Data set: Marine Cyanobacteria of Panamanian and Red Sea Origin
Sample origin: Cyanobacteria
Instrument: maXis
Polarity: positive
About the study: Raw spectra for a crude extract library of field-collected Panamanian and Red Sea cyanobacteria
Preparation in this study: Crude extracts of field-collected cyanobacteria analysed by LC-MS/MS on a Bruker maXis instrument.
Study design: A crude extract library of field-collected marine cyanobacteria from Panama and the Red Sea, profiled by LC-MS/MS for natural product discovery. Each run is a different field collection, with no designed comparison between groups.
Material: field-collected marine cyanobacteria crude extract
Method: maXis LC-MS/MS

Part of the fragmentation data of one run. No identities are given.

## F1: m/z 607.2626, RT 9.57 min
547.234=1.000
548.238=0.389
502.232=0.270
475.213=0.196
476.212=0.184
549.243=0.168
605.239=0.110
503.239=0.100
488.222=0.099
605.417=0.095

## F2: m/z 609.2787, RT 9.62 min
609.270=1.000
607.255=0.367
547.224=0.283
531.237=0.167
548.239=0.160
591.262=0.147
503.235=0.140
550.260=0.139
549.248=0.129
605.513=0.128

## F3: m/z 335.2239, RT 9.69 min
335.220=1.000
168.030=0.108
223.093=0.079
333.238=0.062
317.205=0.060
333.144=0.056
153.007=0.052
275.199=0.044
224.097=0.043
333.204=0.040

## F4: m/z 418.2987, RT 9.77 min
153.055=1.000
171.066=0.655
227.131=0.461
135.042=0.264
125.067=0.245
285.259=0.203
242.997=0.176
359.253=0.176
299.256=0.173
199.148=0.161

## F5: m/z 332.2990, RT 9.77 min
332.295=1.000
245.225=0.700
311.215=0.550
186.113=0.517
147.122=0.508
149.031=0.475
223.100=0.475
308.809=0.475
295.144=0.433
105.069=0.358

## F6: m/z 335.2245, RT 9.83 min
335.220=1.000
277.218=0.107
179.144=0.041
278.215=0.040
223.097=0.032
224.130=0.026
147.115=0.025
224.102=0.025
135.115=0.025
333.166=0.022

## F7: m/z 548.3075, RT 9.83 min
548.303=1.000
461.230=0.158
462.247=0.130
520.310=0.125
475.252=0.113
448.228=0.112
487.308=0.112
435.270=0.100
546.431=0.096
329.164=0.095

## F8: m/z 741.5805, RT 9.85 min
431.325=1.000
432.328=0.370
428.305=0.287
459.311=0.171
741.576=0.144
169.059=0.126
738.475=0.112
439.734=0.093
66.966=0.090
283.268=0.088

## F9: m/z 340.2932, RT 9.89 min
340.290=1.000
180.147=0.833
278.220=0.407
332.738=0.333
279.222=0.328
105.068=0.304
191.142=0.289
179.146=0.201

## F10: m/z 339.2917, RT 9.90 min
339.288=1.000
277.218=0.576
151.109=0.217
165.130=0.200
295.230=0.178
163.151=0.136
336.785=0.132
95.083=0.131
161.134=0.123
135.116=0.116

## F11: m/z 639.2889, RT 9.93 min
639.282=1.000
552.271=0.571
493.262=0.411
537.250=0.323
551.263=0.285
479.243=0.236
553.279=0.205
547.234=0.196
637.300=0.172
480.245=0.144

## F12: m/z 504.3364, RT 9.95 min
504.330=1.000
502.322=0.126
444.306=0.109
236.125=0.092
163.110=0.077
305.176=0.067
254.132=0.062
501.314=0.060
332.187=0.054
502.396=0.050

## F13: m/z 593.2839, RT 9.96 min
591.262=1.000
593.277=0.928
533.255=0.241
590.368=0.176
591.362=0.150
532.244=0.134
531.240=0.130
534.256=0.108
488.261=0.106
460.223=0.084

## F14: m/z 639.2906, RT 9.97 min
551.266=1.000
552.272=0.979
639.283=0.883
637.302=0.509
553.274=0.307
479.242=0.248
493.258=0.247
537.251=0.188
579.263=0.105
538.253=0.103

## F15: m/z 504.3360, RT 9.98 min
504.330=1.000
392.207=0.174
216.098=0.162
502.318=0.125
502.331=0.111
190.124=0.099
208.136=0.085
502.428=0.085
191.095=0.072
142.047=0.067

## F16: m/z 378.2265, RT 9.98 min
378.222=1.000
182.096=0.155
105.070=0.108
154.072=0.076
325.134=0.071
165.069=0.068
98.061=0.066
126.136=0.066
362.199=0.066
271.238=0.065

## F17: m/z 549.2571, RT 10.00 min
521.260=1.000
520.207=0.607
533.269=0.462
177.115=0.429
233.090=0.413
419.219=0.413
476.211=0.344
547.483=0.340
475.267=0.336
105.069=0.316

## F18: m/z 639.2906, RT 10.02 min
639.281=1.000
551.266=0.971
637.301=0.929
552.270=0.801
553.272=0.229
537.250=0.195
493.255=0.163
533.251=0.133
548.245=0.096
492.266=0.080

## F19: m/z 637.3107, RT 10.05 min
551.266=1.000
637.302=0.673
552.270=0.469
531.237=0.106
550.258=0.086
533.250=0.077
553.273=0.070
503.237=0.060
477.261=0.057
522.231=0.053

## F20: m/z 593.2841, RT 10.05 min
533.252=1.000
590.363=0.420
534.255=0.401
591.360=0.211
564.232=0.196
460.223=0.184
505.216=0.167
461.240=0.160
492.252=0.155
459.226=0.137

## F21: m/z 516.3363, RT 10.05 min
239.243=1.000
202.123=0.739
248.131=0.724
257.252=0.679
220.135=0.649
301.215=0.590
507.851=0.515
143.015=0.477
249.129=0.463
189.101=0.440

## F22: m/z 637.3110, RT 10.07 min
551.267=1.000
637.302=0.600
552.267=0.327
531.238=0.068
553.268=0.064
550.254=0.054
533.254=0.045
477.259=0.042
559.233=0.039
534.256=0.035

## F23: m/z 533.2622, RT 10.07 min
533.255=1.000
515.244=0.465
516.249=0.148
501.228=0.086
500.219=0.077
505.255=0.061
486.200=0.050
517.251=0.047
485.192=0.045
471.185=0.036

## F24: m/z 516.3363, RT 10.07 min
239.237=1.000
257.248=0.554
240.241=0.383
258.251=0.359
248.128=0.331
275.260=0.213
301.221=0.190
175.112=0.171
344.184=0.159
233.086=0.154

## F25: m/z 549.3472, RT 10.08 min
549.340=1.000
533.285=0.168
377.195=0.121
546.373=0.118
547.349=0.094
325.094=0.083
333.205=0.082
437.219=0.079
515.239=0.078
489.325=0.073

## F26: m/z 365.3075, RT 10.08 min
363.287=1.000
227.164=0.281
197.141=0.277
289.181=0.253
348.184=0.240
363.163=0.230
306.211=0.194
287.196=0.180

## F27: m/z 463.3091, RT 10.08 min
105.074=1.000
146.100=0.938
133.086=0.743
423.280=0.699
183.143=0.566
237.136=0.566
319.276=0.558
188.061=0.513
297.181=0.513
145.114=0.504

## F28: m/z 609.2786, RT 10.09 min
609.270=1.000
550.258=0.372
551.258=0.278
607.252=0.273
477.227=0.102
463.210=0.101
548.234=0.083
478.230=0.082
536.237=0.061
435.224=0.057

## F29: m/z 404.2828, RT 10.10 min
404.278=1.000
148.037=0.374
98.058=0.168
194.121=0.058
251.052=0.058
266.179=0.057
126.057=0.048
129.092=0.045
168.978=0.045
187.110=0.044

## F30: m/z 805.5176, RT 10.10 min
805.507=1.000
495.292=0.157
551.285=0.072
463.300=0.060
496.298=0.053
333.204=0.041
802.468=0.040
497.293=0.035
803.488=0.034
389.242=0.022
